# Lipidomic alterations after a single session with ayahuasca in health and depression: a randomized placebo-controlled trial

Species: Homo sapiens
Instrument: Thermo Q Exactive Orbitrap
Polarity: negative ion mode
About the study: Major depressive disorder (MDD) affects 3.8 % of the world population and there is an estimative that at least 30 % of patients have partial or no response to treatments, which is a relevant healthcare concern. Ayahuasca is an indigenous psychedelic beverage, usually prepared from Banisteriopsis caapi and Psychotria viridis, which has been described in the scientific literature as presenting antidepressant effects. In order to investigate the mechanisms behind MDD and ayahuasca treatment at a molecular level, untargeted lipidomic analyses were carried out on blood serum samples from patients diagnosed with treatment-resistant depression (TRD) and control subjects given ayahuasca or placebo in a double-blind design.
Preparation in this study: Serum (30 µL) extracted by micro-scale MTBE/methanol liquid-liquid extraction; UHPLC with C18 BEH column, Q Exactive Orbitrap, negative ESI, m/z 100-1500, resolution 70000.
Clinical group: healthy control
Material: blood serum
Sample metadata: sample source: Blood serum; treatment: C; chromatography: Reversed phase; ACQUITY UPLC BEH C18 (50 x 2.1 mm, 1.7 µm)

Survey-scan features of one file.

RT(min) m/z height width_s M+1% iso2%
4.09 410.1619 7.8e4 10 - -
4.09 334.9928 6.8e4 24 - -
4.09 298.1564 6.4e4 14 - -
4.10 381.3375 6.2e4 12 - -
4.10 227.0925 6.1e4 7 - -
4.11 125.8999 1.3e5 12 - -
4.11 241.1445 1.0e5 118 - -
4.11 183.0047 8.0e4 12 - -
4.11 343.1760 6.5e4 9 - -
4.11 253.1443 6.2e4 24 - -
4.12 445.2436 5.9e4 12 - -
4.12 457.9976 5.8e4 9 - -
4.14 141.0114 2.4e5 7 - -
4.14 271.2281 8.0e4 65 - -
4.14 136.9359 6.1e4 14 - -
4.15 572.8047 9.8e4 19 - -
4.15 387.2026 6.7e4 15 - -
4.15 186.1580 6.5e4 5 - -
4.16 406.9361 1.0e5 82 - -
4.16 382.9410 6.9e4 7 - -
4.16 271.1915 6.1e4 10 - -
4.17 139.0231 7.4e4 51 - -
4.17 285.2073 6.4e4 34 - -
4.18 130.9922 1.5e5 86 - -
4.18 125.9001 1.3e5 16 - -
4.18 434.9320 1.1e5 55 - -
4.18 364.9280 1.1e5 26 - -
4.18 216.9157 1.0e5 7 - -
4.18 367.8859 7.2e4 11 - -
4.18 212.9285 6.6e4 13 - -
4.20 125.0431 9.4e4 62 - -
4.20 131.0350 7.2e4 11 - -
4.21 428.9148 8.0e4 11 - -
4.21 194.9399 7.3e4 10 - -
4.21 329.1606 6.0e4 11 - -
4.22 229.1079 7.4e4 47 - -
4.23 332.8838 8.1e4 36 - -
4.23 331.1763 7.6e4 44 - -
4.23 258.9162 6.7e4 10 - -
4.23 548.2588 6.0e4 4 - -
